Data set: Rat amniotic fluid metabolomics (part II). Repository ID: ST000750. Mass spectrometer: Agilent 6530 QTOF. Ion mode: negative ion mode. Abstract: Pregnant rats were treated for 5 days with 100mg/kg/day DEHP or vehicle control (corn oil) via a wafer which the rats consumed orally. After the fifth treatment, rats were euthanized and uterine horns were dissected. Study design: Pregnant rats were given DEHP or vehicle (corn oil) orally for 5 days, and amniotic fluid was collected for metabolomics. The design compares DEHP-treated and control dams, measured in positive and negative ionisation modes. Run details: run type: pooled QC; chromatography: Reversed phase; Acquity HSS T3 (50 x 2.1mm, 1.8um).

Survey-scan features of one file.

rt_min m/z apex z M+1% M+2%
0.46 160.842 1.2e4 - - -
0.46 162.839 9.9e3 - - -
0.48 148.949 1.1e4 - - -
0.48 322.941 8.3e3 - - -
0.48 150.947 5.3e3 1 16 -
0.49 158.979 1.2e5 1 15 14
0.49 272.959 8.1e4 1 31 35
0.49 386.940 2.1e4 1 42 57
0.49 262.930 1.7e4 1 27 63
0.49 114.989 9.0e3 - - -
0.49 390.926 5.5e3 - - -
0.49 275.958 5.3e3 - - -
0.50 340.946 9.2e3 1 31 -
0.50 226.966 6.7e4 1 18 15
0.50 259.078 2.0e4 1 24 15
0.50 408.934 1.1e4 1 34 -
0.50 476.922 6.4e3 - - -
0.51 362.941 5.5e4 1 20 16
0.51 294.953 3.5e4 1 19 16
0.51 327.066 2.8e4 1 21 20
0.51 463.041 2.1e4 1 28 -
0.51 430.929 2.0e4 1 22 17
0.51 498.917 1.7e4 - - -
0.51 395.054 1.6e4 1 26 19
0.51 531.029 1.2e4 1 30 -
0.51 599.016 1.1e4 - - -
0.51 667.004 1.0e4 - - -
0.51 734.992 8.1e3 - - -
0.52 621.011 3.1e4 1 16 -
0.52 553.024 2.9e4 1 16 -
0.52 688.999 2.9e4 1 16 -
0.52 756.986 2.2e4 - - -
0.52 824.974 1.6e4 - - -
0.52 566.904 1.5e4 1 26 20
0.52 634.892 1.1e4 1 27 21
0.52 702.880 8.0e3 1 25 -
0.52 495.153 6.4e3 - - -
0.52 770.866 5.7e3 1 28 -
0.52 721.110 5.7e3 - - -
0.52 789.098 5.5e3 - - -
0.53 112.986 3.4e5 1 2 -
0.53 248.960 1.8e5 1 5 2
0.53 316.948 1.5e5 1 5 -
0.53 384.936 1.0e5 1 7 -
0.53 452.924 9.3e4 1 9 -
0.53 520.911 8.0e4 - - -
0.53 588.899 7.4e4 1 10 4
0.53 180.973 6.5e4 1 4 -
0.53 656.886 4.3e4 - - -
0.53 349.061 4.1e4 1 12 -
0.53 417.048 3.6e4 1 14 -
0.53 724.874 3.5e4 - - -
0.53 485.036 2.9e4 1 16 -
0.53 792.862 2.3e4 - - -
0.53 536.885 8.8e3 - - -
0.53 604.873 8.5e3 - - -
0.53 468.898 7.0e3 - - -
0.53 672.861 6.3e3 - - -
0.54 281.073 4.1e4 1 9 -
0.54 322.904 2.8e4 - - -
0.54 254.916 2.7e4 - - -
0.54 186.929 2.0e4 - - -
0.54 164.947 1.6e4 - - -
0.54 199.069 8.0e3 - - -
0.55 213.085 1.1e5 1 8 -
0.55 102.957 7.2e4 - - -
0.55 238.932 5.1e4 - - -
0.55 306.919 4.5e4 - - -
0.55 296.891 3.1e4 - - -
0.55 374.907 2.5e4 - - -
0.55 104.954 2.2e4 - - -
0.55 442.895 1.8e4 - - -
0.55 240.929 1.7e4 - - -
0.55 308.916 1.6e4 - - -
0.55 170.944 1.5e4 - - -
0.55 510.883 1.5e4 - - -
0.55 381.174 1.1e4 - - -
0.55 366.876 1.0e4 - - -
0.55 427.166 1.0e4 1 33 22
0.55 434.864 9.0e3 - - -
0.55 449.161 7.6e3 - - -
0.55 92.928 5.2e4 - - -
0.55 94.925 3.4e4 - - -
0.55 313.186 3.0e4 1 14 -
0.55 286.861 2.9e4 - - -
0.55 288.858 2.7e4 - - -
0.55 228.902 2.1e4 - - -
0.55 218.874 1.5e4 - - -
0.55 220.870 1.4e4 - - -
0.55 344.820 8.9e3 - - -
0.55 290.855 7.8e3 - - -
0.55 160.915 6.9e3 - - -
0.55 472.763 6.9e3 - - -
0.55 414.804 6.2e3 - - -
0.55 222.868 5.5e3 - - -
0.55 96.922 5.5e3 - - -
0.56 145.097 4.7e4 1 8 -
0.56 278.829 2.9e4 - - -
0.56 268.801 2.3e4 - - -
0.56 276.833 2.2e4 - - -
0.56 270.797 1.4e4 - - -
0.56 266.803 1.4e4 - - -
0.56 280.826 1.3e4 - - -
0.56 150.886 1.1e4 - - -
0.56 152.883 1.1e4 - - -
0.56 210.842 8.8e3 - - -
0.56 336.788 8.7e3 - - -
0.56 222.049 6.9e3 - - -
0.56 172.022 6.3e3 - - -
0.56 404.775 6.0e3 - - -
0.56 326.759 5.6e3 - - -
0.57 154.061 2.3e4 - - -
0.57 124.007 8.3e3 - - -
0.63 130.063 2.6e4 - - -
0.63 955.972 8.5e3 - - -
0.63 305.934 5.9e3 - - -
0.63 341.912 5.3e3 - - -
0.64 190.974 1.1e4 - - -
0.64 274.054 8.4e3 - - -
0.65 356.120 2.9e4 1 14 -
0.65 377.087 1.6e4 - - -
0.65 160.843 1.1e4 - - -
0.65 162.839 9.6e3 - - -
0.65 274.106 9.5e3 - - -
0.65 185.023 9.1e3 - - -
0.65 88.042 9.1e3 - - -
0.65 308.099 8.2e3 1 17 -
0.65 285.083 5.7e3 - - -
0.65 256.060 1.5e5 1 10 -
0.65 133.015 1.3e5 - - -
0.65 179.057 7.0e4 1 9 -
0.65 155.011 4.3e4 1 5 -
0.65 119.036 3.9e4 1 6 -
0.65 254.983 2.0e4 - - -
0.65 269.057 1.8e4 - - -
0.65 347.076 1.5e4 - - -
0.65 173.095 1.2e4 - - -
0.65 229.050 9.9e3 - - -
0.65 115.005 7.3e3 - - -
0.65 539.139 6.1e3 - - -
0.65 281.054 5.9e3 - - -
0.66 199.039 1.7e5 1 6 32
0.66 149.046 4.9e4 - - -
0.66 144.031 2.6e4 - - -
0.66 167.022 2.2e4 - - -
0.66 126.020 7.3e3 - - -
0.67 112.041 1.0e5 - - -
0.67 190.019 7.0e4 - - -
0.67 105.020 3.8e4 1 3 -
0.67 247.978 1.8e4 - - -
0.67 140.996 1.3e4 - - -
0.67 269.960 9.4e3 - - -
0.67 163.060 6.4e3 - - -
0.68 145.014 7.7e4 - - -
0.68 87.009 2.1e4 - - -
0.68 144.967 1.7e4 - - -
0.68 101.025 1.4e4 - - -
0.68 249.978 7.3e3 - - -
0.68 202.971 7.2e3 - - -
0.68 202.926 6.1e3 - - -
0.68 146.965 6.0e3 - - -
0.70 174.040 2.1e4 - - -
0.70 175.025 1.9e4 - - -
0.70 191.019 8.9e5 1 7 -
0.70 197.807 8.6e4 1 2 46
0.70 248.977 8.3e4 - - -
0.70 195.810 6.8e4 - - -
0.70 270.959 4.5e4 1 9 32
0.70 427.010 4.3e4 1 14 -
0.70 250.974 2.7e4 1 10 -
0.70 111.009 2.4e4 - - -
0.70 328.918 2.2e4 - - -
0.70 330.916 1.4e4 - - -
0.70 506.951 1.2e4 1 15 40
0.70 306.936 1.0e4 - - -
0.70 386.877 1.0e4 - - -
0.70 388.874 9.7e3 - - -
0.70 201.801 8.3e3 - - -
0.70 684.983 6.2e3 - - -
0.71 405.028 7.7e4 1 13 -
0.71 448.992 2.8e4 1 16 -
0.71 641.019 1.3e4 1 23 -
0.71 619.037 1.2e4 1 23 -
0.71 663.001 9.4e3 1 24 -
0.73 310.969 5.7e3 - - -
0.74 147.029 9.9e3 - - -
0.75 260.023 1.0e4 - - -
0.75 129.019 9.1e3 - - -
0.76 148.043 1.3e4 - - -
0.77 213.889 5.7e3 - - -
0.78 166.014 1.2e4 - - -
0.78 204.942 5.6e3 - - -
0.79 146.983 6.3e4 1 3 33
0.79 281.039 6.0e3 - - -
0.79 260.996 5.6e3 - - -
0.80 269.087 2.5e4 - - -
0.80 258.997 1.4e4 - - -
0.80 201.038 1.3e5 1 7 -
0.80 125.001 3.2e4 - - -
0.80 313.052 1.5e4 1 13 -
